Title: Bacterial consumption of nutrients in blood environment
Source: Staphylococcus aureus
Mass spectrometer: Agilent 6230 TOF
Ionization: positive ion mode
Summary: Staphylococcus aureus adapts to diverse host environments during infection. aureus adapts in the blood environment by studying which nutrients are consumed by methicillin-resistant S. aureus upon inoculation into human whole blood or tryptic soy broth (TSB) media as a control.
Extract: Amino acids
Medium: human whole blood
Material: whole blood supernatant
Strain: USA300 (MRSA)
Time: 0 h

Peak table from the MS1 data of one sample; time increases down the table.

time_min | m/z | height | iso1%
5.46 | 348.179 | 1.2e4 | -
5.48 | 268.134 | 2.4e4 | -
5.48 | 485.250 | 2.0e4 | -
5.48 | 76.039 | 1.9e4 | -
5.49 | 933.447 | 4.7e4 | -
5.49 | 199.126 | 4.2e4 | -
5.49 | 185.110 | 2.9e4 | -
5.49 | 193.171 | 2.7e4 | -
5.49 | 112.086 | 1.9e4 | -
5.49 | 213.142 | 1.9e4 | -
5.51 | 134.020 | 2.4e4 | -
5.51 | 70.065 | 2.4e4 | -
5.51 | 204.038 | 2.0e4 | -
5.51 | 99.091 | 1.0e4 | -
5.51 | 183.100 | 9.7e3 | -
5.53 | 183.163 | 3.4e4 | -
5.53 | 55.029 | 3.0e4 | -
5.53 | 124.083 | 1.9e4 | -
5.53 | 540.320 | 1.5e4 | -
5.53 | 350.268 | 9.7e3 | -
5.53 | 736.544 | 8.5e3 | -
5.53 | 490.224 | 8.1e3 | -
5.53 | 205.162 | 7.8e3 | -
5.54 | 134.118 | 4.9e4 | -
5.54 | 129.102 | 2.1e4 | -
5.54 | 482.277 | 1.9e4 | -
5.54 | 378.197 | 1.7e4 | 29
5.54 | 426.216 | 1.5e4 | -
5.54 | 482.407 | 9.7e3 | -
5.54 | 394.248 | 9.7e3 | -
5.54 | 473.960 | 9.2e3 | -
5.54 | 69.044 | 9.2e3 | -
5.54 | 532.390 | 8.9e3 | -
5.54 | 405.973 | 8.5e3 | -
5.54 | 337.984 | 8.3e3 | -
5.56 | 269.997 | 1.7e4 | -
5.56 | 305.165 | 8.0e3 | -
5.58 | 179.094 | 3.5e4 | -
5.58 | 80.049 | 1.6e4 | -
5.58 | 128.108 | 1.4e4 | -
5.58 | 793.545 | 1.3e4 | 47
5.58 | 724.544 | 1.2e4 | -
5.58 | 791.531 | 1.0e4 | 56
5.58 | 353.126 | 8.3e3 | -
5.58 | 409.191 | 7.9e3 | -
5.59 | 138.043 | 2.1e4 | -
5.59 | 430.247 | 9.1e3 | -
5.59 | 540.892 | 8.8e3 | -
5.59 | 525.379 | 8.5e3 | -
5.63 | 87.092 | 3.1e4 | -
5.66 | 165.121 | 7.7e3 | -
5.68 | 614.342 | 4.1e4 | 34
5.68 | 335.969 | 2.6e4 | -
5.68 | 682.329 | 1.4e4 | 36
5.68 | 634.312 | 1.4e4 | 38
5.68 | 750.312 | 9.6e3 | -
5.69 | 566.325 | 4.9e4 | 33
5.69 | 838.838 | 4.0e4 | -
5.69 | 906.825 | 3.0e4 | -
5.69 | 568.339 | 1.7e4 | 35
5.69 | 697.526 | 9.2e3 | 50
5.71 | 267.981 | 3.0e4 | -
5.71 | 1178.771 | 1.7e4 | -
5.71 | 352.984 | 1.3e4 | -
5.71 | 151.126 | 9.0e3 | -
5.73 | 241.021 | 2.5e4 | -
5.74 | 258.036 | 2.1e4 | -
5.74 | 108.080 | 1.9e4 | -
5.78 | 634.878 | 4.6e4 | 12
5.78 | 702.865 | 4.5e4 | 15
5.78 | 612.327 | 3.3e4 | 34
5.78 | 974.811 | 2.8e4 | 18
5.78 | 151.121 | 7.9e3 | -
5.79 | 770.852 | 3.9e4 | 15
5.79 | 1042.798 | 2.3e4 | -
5.81 | 194.104 | 1.2e4 | -
5.81 | 269.105 | 1.0e4 | -
5.83 | 532.357 | 8.2e3 | 44
5.84 | 1110.785 | 1.9e4 | -
5.86 | 284.996 | 1.4e4 | -
5.89 | 678.301 | 2.2e4 | 36
5.89 | 746.291 | 1.0e4 | 43
5.91 | 60.069 | 4.0e4 | -
5.91 | 106.109 | 2.3e4 | -
5.91 | 300.008 | 8.4e3 | -
5.93 | 502.338 | 7.8e3 | -
5.94 | 654.299 | 4.2e4 | 35
5.94 | 496.343 | 3.3e4 | 28
5.94 | 120.065 | 9.5e3 | -
5.98 | 722.285 | 2.0e4 | 38
5.98 | 790.275 | 1.2e4 | 34
5.98 | 164.031 | 7.7e3 | -
5.99 | 60.075 | 4.3e4 | -
6.08 | 566.325 | 4.8e4 | 34
6.08 | 614.343 | 4.0e4 | 33
6.08 | 568.339 | 1.7e4 | 40
6.08 | 682.329 | 1.5e4 | 41
6.08 | 516.300 | 1.4e4 | -
6.08 | 634.313 | 1.4e4 | 38
6.11 | 194.105 | 1.1e4 | -
